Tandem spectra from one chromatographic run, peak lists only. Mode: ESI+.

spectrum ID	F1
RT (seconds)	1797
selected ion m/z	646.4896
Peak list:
291.2304 0.55,
311.1860 0.60,
312.1877 0.22,
331.2579 0.23,
437.3232 0.54,
438.3247 0.26,
495.3658 0.63,
629.4672 0.52,
630.4667 0.36,
646.4891 1.00
//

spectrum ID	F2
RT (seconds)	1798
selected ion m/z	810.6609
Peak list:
117.0935 0.45,
283.2660 0.40,
289.2511 0.33,
291.2194 0.84,
423.3125 1.00,
434.3469 0.34,
447.3000 0.33,
465.3321 0.39,
626.4603 0.32,
794.6360 0.65
//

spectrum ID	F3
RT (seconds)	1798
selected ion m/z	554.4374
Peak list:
103.0402 0.20,
285.2775 0.17,
295.1784 0.17,
313.1816 1.00,
314.1853 0.15,
315.1750 0.12,
341.1809 0.35,
537.3974 0.21,
551.6386 0.23,
552.6002 0.29
//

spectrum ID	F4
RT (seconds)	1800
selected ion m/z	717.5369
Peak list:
117.0901 0.20,
285.2728 0.21,
329.3076 0.14,
357.1429 0.29,
358.1482 0.19,
407.3025 0.12,
503.3108 0.16,
699.5237 1.00,
700.5263 0.42,
715.5866 0.11
//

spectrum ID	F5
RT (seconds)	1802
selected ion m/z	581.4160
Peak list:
97.0650 0.16,
117.0881 1.00,
291.2154 0.50,
349.2575 0.61,
371.2320 0.68,
407.2964 0.29,
425.3174 0.18,
465.3380 0.32,
505.3362 0.16,
579.3500 0.15
//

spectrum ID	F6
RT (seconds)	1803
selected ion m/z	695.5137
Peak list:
117.0890 0.82,
291.2142 0.96,
295.2148 0.44,
313.1873 0.40,
349.2608 0.87,
407.3080 1.00,
465.3484 0.42,
523.3779 0.58,
539.3456 0.45,
693.4373 0.71
//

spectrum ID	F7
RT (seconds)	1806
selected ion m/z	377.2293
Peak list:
100.0726 0.13,
101.0700 0.04,
106.0666 0.07,
117.0435 0.05,
156.1422 1.00,
299.2531 0.21,
329.8639 0.04,
341.2708 0.16,
342.2693 0.05,
375.2784 0.10
//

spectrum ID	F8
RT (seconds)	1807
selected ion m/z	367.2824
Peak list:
101.0535 0.39,
108.0428 1.00,
109.1259 0.38,
126.0474 0.60,
324.3235 0.60,
331.2967 0.36,
351.3457 0.39,
352.1339 0.39,
353.2953 0.48,
365.2294 0.64
//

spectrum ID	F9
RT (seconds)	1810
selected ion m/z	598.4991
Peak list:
273.2426 1.00,
274.2407 0.22,
291.2507 0.32,
305.2454 0.18,
331.2852 0.31,
365.1891 0.20,
407.3180 0.19,
415.2496 0.23,
581.4588 0.49,
596.4022 0.33
//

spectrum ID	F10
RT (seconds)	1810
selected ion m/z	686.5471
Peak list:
301.2679 0.19,
357.1434 0.10,
481.3542 0.10,
487.3131 0.12,
495.3932 0.13,
539.3862 0.09,
669.5176 0.19,
673.4884 0.09,
684.5413 0.12,
686.5381 1.00
//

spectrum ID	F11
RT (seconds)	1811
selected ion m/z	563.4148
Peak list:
101.0567 1.00,
283.2608 0.92,
284.2639 0.15,
298.3405 0.22,
307.2705 0.11,
310.3043 0.20,
407.2929 0.10,
448.2762 0.21,
449.2876 0.10,
561.3920 0.14
//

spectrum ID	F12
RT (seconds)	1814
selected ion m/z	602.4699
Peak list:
117.0900 0.49,
291.2300 0.48,
305.2475 0.88,
311.1831 1.00,
325.2001 0.43,
451.3330 0.50,
585.4319 0.97,
586.4337 0.41,
600.4036 0.37,
602.4677 0.79
//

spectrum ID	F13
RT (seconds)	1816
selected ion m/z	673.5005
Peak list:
117.0944 0.47,
133.0857 0.28,
270.0280 0.22,
270.7041 0.24,
291.2151 0.38,
349.2542 0.40,
407.2982 0.44,
459.2794 0.37,
655.4954 1.00,
671.4460 0.21
//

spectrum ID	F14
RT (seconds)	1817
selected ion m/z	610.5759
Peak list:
255.2289 0.04,
283.2639 0.40,
284.2609 0.08,
311.2996 0.05,
355.0691 0.12,
356.0690 0.03,
357.0714 0.02,
425.3405 0.03,
607.4281 0.02,
610.5753 1.00
//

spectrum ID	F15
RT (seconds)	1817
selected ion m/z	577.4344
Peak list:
115.0732 0.44,
117.0904 0.71,
291.2130 1.00,
349.2595 0.80,
367.2733 0.44,
407.2993 0.95,
408.2984 0.28,
425.3160 0.36,
465.3418 0.44,
483.3561 0.23
//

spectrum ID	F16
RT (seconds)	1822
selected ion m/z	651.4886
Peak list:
117.0876 1.00,
262.1914 0.23,
283.2538 0.26,
291.2115 0.59,
292.2162 0.27,
307.2575 0.47,
349.2520 0.79,
407.2986 0.87,
465.3412 0.32,
649.4646 0.63
//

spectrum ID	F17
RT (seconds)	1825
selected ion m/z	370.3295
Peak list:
86.0871 0.03,
95.0845 0.06,
107.0828 0.03,
132.1002 0.18,
186.0942 0.03,
295.2073 0.03,
324.3189 0.07,
355.0689 0.03,
368.3107 0.04,
368.4254 1.00
//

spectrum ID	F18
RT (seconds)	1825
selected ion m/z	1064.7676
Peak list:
101.0580 0.67,
102.0589 0.06,
103.0993 0.01,
117.0924 0.02,
283.2610 0.03,
411.3501 0.01,
449.2805 0.01,
505.3219 0.01,
1058.7296 0.01,
1064.7648 1.00
//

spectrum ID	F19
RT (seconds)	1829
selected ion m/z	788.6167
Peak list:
291.2402 0.45,
415.2320 0.50,
465.3343 0.64,
557.2830 0.60,
629.3945 0.49,
755.4808 0.65,
771.6021 0.50,
772.5628 0.85,
773.5004 1.00,
774.4907 0.45
//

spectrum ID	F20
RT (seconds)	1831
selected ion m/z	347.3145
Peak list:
102.1265 0.05,
105.0700 0.11,
107.0535 0.06,
108.0428 1.00,
109.1152 0.05,
118.0892 0.05,
121.0970 0.05,
126.0503 0.66,
301.3134 0.05,
345.2144 0.05
//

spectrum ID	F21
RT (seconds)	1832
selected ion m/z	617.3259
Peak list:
105.0674 0.20,
144.0439 0.65,
343.0735 0.31,
361.0929 0.36,
362.0808 0.18,
363.0736 0.19,
379.0911 1.00,
427.3164 0.17,
455.3478 0.22,
615.4939 0.19
//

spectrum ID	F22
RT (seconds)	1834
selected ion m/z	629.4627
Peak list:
117.0891 0.64,
349.2513 0.60,
393.3499 0.35,
407.3088 1.00,
412.3683 0.42,
415.2539 0.51,
416.2656 0.38,
429.3688 0.74,
430.3595 0.41,
627.4136 0.39
//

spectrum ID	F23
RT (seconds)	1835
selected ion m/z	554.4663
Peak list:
287.2557 1.00,
288.2685 0.17,
309.2745 0.31,
345.2974 0.29,
371.2220 0.18,
537.4395 0.28,
538.4393 0.23,
551.6318 0.41,
552.4202 0.19,
552.6060 0.23
//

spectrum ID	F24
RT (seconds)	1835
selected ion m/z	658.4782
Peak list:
95.0767 0.08,
101.0560 1.00,
270.0239 0.10,
284.2593 0.08,
311.1863 0.08,
387.2631 0.07,
459.2894 0.12,
655.6121 0.18,
656.4583 0.18,
656.5854 0.14
//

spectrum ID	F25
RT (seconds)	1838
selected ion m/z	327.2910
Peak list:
95.0818 0.29,
97.0984 0.31,
130.1687 0.30,
279.2302 0.27,
282.2843 0.41,
284.2937 1.00,
311.2872 0.41,
311.3652 0.28,
312.2877 0.44,
325.2779 0.39
//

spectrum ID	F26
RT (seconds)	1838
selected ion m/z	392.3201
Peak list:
94.0592 0.06,
104.0465 0.02,
105.0642 0.03,
109.0955 0.02,
122.0578 1.00,
123.0653 0.09,
133.0966 0.02,
163.0886 0.03,
377.3555 0.03,
390.3331 0.04
//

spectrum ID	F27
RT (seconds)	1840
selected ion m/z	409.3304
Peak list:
107.0663 0.01,
111.1101 0.01,
133.0812 0.05,
285.2774 0.02,
347.3259 0.01,
391.3415 0.35,
392.3387 0.09,
393.3423 0.01,
407.2971 0.01,
409.3275 1.00
//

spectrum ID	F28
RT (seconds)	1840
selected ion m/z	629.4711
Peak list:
117.0888 0.76,
291.2130 1.00,
349.2603 0.66,
407.2985 0.92,
411.3662 0.56,
412.3676 0.43,
415.2659 0.33,
429.3725 0.37,
465.3371 0.90,
540.4202 0.43
//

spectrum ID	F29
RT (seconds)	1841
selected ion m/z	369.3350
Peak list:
58.0443 0.28,
95.0914 0.38,
101.0583 0.29,
132.1012 0.47,
263.2408 0.30,
281.2405 0.32,
324.3264 0.39,
332.2875 0.33,
335.3147 0.30,
367.2857 1.00
//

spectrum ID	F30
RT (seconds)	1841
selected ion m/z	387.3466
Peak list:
95.0834 1.00,
107.0829 0.47,
112.1156 0.32,
263.2467 0.56,
281.2457 0.73,
299.2529 0.60,
307.2635 0.57,
351.3269 0.33,
371.2250 0.53,
385.2837 0.40
//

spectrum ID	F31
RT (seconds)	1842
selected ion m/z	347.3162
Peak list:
105.0662 0.67,
106.0620 0.66,
107.0540 0.51,
108.0396 0.76,
116.0518 1.00,
117.0601 0.53,
173.1345 0.51,
328.2724 0.49,
334.1661 0.49,
345.1973 0.80
//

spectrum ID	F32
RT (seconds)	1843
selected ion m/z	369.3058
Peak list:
116.0657 0.16,
299.2593 0.44,
317.2728 0.23,
324.3156 0.18,
332.2902 0.16,
335.2924 1.00,
336.2982 0.19,
350.3105 0.18,
367.2799 0.66
//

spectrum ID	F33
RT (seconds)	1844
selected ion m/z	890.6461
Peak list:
283.2582 0.72,
284.2748 0.46,
285.2766 0.28,
337.3615 0.41,
409.3240 0.66,
435.3391 0.33,
443.2243 1.00,
519.3030 0.30,
603.5327 0.31,
821.4194 0.32
//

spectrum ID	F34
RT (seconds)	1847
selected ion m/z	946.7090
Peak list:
291.2882 0.71,
354.1705 0.88,
410.3247 0.73,
462.3519 0.69,
465.2897 0.92,
497.3338 0.77,
568.4881 0.79,
596.3124 0.71,
931.6790 1.00,
944.0743 0.77
//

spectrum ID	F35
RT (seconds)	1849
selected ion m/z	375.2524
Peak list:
108.0833 0.04,
109.0610 0.04,
125.0931 0.04,
133.0357 0.04,
172.1140 0.04,
265.2058 0.15,
315.2971 0.09,
335.2517 0.06,
341.2743 0.10,
375.2506 1.00
//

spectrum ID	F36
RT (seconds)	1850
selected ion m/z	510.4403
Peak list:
95.0778 0.02,
298.3477 0.03,
301.2760 0.16,
359.3083 0.04,
467.3391 0.03,
471.3416 0.14,
472.3439 0.03,
493.4081 0.05,
508.3530 0.07,
508.5826 1.00
//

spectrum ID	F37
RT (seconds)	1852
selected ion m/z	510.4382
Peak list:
284.3289 0.02,
301.2756 0.15,
302.2757 0.05,
359.3144 0.05,
471.3417 0.38,
472.3455 0.07,
493.4133 0.04,
495.3979 0.02,
508.3905 0.10,
508.5794 1.00
//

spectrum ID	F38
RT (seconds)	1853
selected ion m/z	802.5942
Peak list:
283.2632 1.00,
284.2693 0.36,
309.2740 0.04,
321.7436 0.04,
357.1491 0.06,
617.5580 0.07,
785.5573 0.16,
786.5655 0.24,
787.5608 0.05,
802.5901 0.62
//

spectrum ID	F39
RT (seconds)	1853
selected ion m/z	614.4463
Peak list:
101.0577 1.00,
297.2786 0.25,
298.2927 0.13,
364.2889 0.13,
415.2460 0.30,
597.4344 0.18,
599.4459 0.15,
611.4924 0.13,
611.5810 0.15,
612.3992 0.39
//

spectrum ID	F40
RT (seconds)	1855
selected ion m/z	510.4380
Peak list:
97.0985 0.02,
284.3277 0.02,
301.2733 0.17,
302.2719 0.04,
471.3447 0.34,
472.3477 0.07,
493.4123 0.04,
494.4227 0.02,
508.3881 0.59,
508.5802 1.00
//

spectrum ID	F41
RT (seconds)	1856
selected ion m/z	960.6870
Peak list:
273.2538 0.10,
309.2797 1.00,
310.2786 0.59,
311.1950 0.10,
311.2943 0.15,
329.1727 0.07,
516.3022 0.08,
535.3685 0.07,
551.3799 0.07,
782.0662 0.07
//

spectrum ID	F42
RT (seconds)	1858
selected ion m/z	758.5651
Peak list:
117.0918 0.03,
283.2619 1.00,
284.2648 0.22,
285.2597 0.04,
327.2980 0.04,
741.5373 0.23,
742.5419 0.12,
743.5327 0.03,
756.5673 0.04,
758.5599 0.89
//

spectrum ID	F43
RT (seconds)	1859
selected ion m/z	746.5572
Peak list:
117.0911 0.21,
291.2124 0.15,
299.7303 0.13,
341.3447 0.12,
349.2599 0.13,
407.3076 0.11,
465.3416 0.13,
727.5459 0.12,
728.5649 0.11,
744.5745 1.00
//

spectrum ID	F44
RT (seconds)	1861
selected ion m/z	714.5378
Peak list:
95.0807 0.02,
283.2650 1.00,
284.2657 0.25,
285.2732 0.02,
415.3511 0.04,
697.5116 0.20,
698.5099 0.10,
699.5118 0.03,
712.5145 0.02,
714.5350 0.65
//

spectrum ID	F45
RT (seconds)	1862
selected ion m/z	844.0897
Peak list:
101.0559 0.75,
133.0853 1.00,
291.7004 0.75,
313.6775 0.79,
358.2845 0.64,
408.3050 0.75,
409.9565 0.70,
423.3075 0.75,
459.2766 0.77,
460.3486 0.67
//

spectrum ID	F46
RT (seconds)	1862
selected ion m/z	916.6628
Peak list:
117.0845 0.23,
122.1057 0.24,
309.2834 0.94,
310.2760 1.00,
311.2793 0.58,
325.2882 0.25,
348.7973 0.25,
392.3309 0.28,
441.2823 0.23,
653.6684 0.22
//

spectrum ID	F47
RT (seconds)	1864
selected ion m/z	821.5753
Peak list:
101.0633 1.00,
133.0819 0.90,
269.2627 0.64,
291.2116 0.57,
313.3073 0.89,
423.3015 0.49,
477.2933 0.48,
612.5312 0.66,
814.0775 0.73,
814.5788 0.60
//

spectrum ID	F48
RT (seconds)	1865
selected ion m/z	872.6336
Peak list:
109.0996 0.08,
293.2771 0.08,
300.7031 0.08,
309.2792 0.61,
310.2779 1.00,
444.3874 0.11,
455.3294 0.10,
487.3447 0.10,
559.2281 0.09,
856.6161 0.16
//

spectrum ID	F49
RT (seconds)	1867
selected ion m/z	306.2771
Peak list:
107.0994 0.44,
110.0586 1.00,
111.1300 0.14,
263.0770 0.34,
269.2214 0.42,
271.1728 0.23,
276.7513 0.30,
278.1567 0.43,
287.3044 0.46,
304.2762 0.61
//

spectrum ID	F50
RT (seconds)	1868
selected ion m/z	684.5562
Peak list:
100.0720 0.07,
272.1544 0.07,
401.2991 0.39,
539.4742 0.10,
540.4639 0.09,
649.5185 0.11,
666.5374 0.37,
667.5372 0.34,
668.5292 0.14,
684.5520 1.00
//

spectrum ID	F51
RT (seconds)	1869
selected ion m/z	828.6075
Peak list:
115.0729 0.06,
309.2796 1.00,
310.2850 0.54,
311.2812 0.10,
353.2990 0.06,
439.1328 0.06,
811.6015 0.12,
812.5668 0.14,
813.5615 0.07,
828.6005 0.60
//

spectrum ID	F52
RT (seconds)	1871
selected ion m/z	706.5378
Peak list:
101.0559 0.05,
117.0891 0.03,
291.2213 0.03,
311.1976 0.02,
403.3123 0.03,
437.3331 0.03,
495.3661 0.02,
704.5185 0.09,
704.7804 0.03,
706.5287 1.00
//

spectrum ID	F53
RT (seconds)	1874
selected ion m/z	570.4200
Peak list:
101.0574 1.00,
102.0578 0.11,
103.0332 0.11,
284.2861 0.13,
297.2847 0.17,
371.2250 0.10,
567.6213 0.17,
568.4294 0.12,
568.5974 0.11,
570.4236 0.14
//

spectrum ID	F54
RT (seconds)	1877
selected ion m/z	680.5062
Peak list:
117.0892 1.00,
291.2195 0.50,
297.2775 0.26,
349.2570 0.22,
407.2936 0.28,
408.3001 0.23,
439.1898 0.22,
663.4867 0.38,
665.5138 0.21,
678.4634 0.28
//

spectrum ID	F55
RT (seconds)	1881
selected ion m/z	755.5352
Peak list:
133.0862 0.16,
313.3105 0.17,
341.7755 0.13,
357.3369 0.20,
363.7903 0.16,
643.4323 0.11,
747.0198 0.21,
747.5266 0.16,
748.0255 0.12,
755.5320 1.00
//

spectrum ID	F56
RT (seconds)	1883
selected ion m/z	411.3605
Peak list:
93.0667 0.17,
117.0832 0.19,
123.1152 0.11,
133.0992 0.11,
259.1929 0.13,
349.3230 0.11,
377.3410 0.13,
392.3320 0.12,
393.2991 0.12,
409.3261 1.00
//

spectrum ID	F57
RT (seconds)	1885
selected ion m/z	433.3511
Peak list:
133.0894 0.11,
277.2141 0.11,
278.2185 0.11,
283.2640 1.00,
284.2551 0.26,
295.2294 0.23,
297.2725 0.15,
365.3041 0.16,
415.2449 0.21,
431.3195 0.24
//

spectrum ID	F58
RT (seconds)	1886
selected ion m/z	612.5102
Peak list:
117.0874 0.21,
287.2571 1.00,
288.2575 0.32,
297.2765 0.30,
301.2703 0.26,
345.2955 0.44,
415.2560 0.32,
595.4709 0.67,
596.4741 0.23,
612.5048 0.60
//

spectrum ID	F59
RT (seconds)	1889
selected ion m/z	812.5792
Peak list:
95.0783 0.29,
107.0843 0.18,
133.0838 0.41,
339.3368 0.36,
377.3072 0.18,
383.3563 0.21,
439.1333 0.21,
795.5828 0.21,
796.5800 0.20,
812.5851 1.00
//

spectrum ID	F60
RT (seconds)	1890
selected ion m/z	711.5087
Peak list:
101.0588 0.20,
133.0872 0.19,
283.2626 0.20,
295.6898 0.25,
313.3045 0.40,
341.7735 0.29,
357.3414 0.33,
702.9948 0.53,
703.4869 0.26,
711.5052 1.00
//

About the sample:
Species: Bacteria (unidentified marine isolate)
Instrument: micrOTOF-Q II
Extract: ethyl acetate
Method: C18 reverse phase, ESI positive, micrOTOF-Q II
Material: bacterial culture extract
Medium: A1 liquid medium
Insecticidal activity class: C
Dataset: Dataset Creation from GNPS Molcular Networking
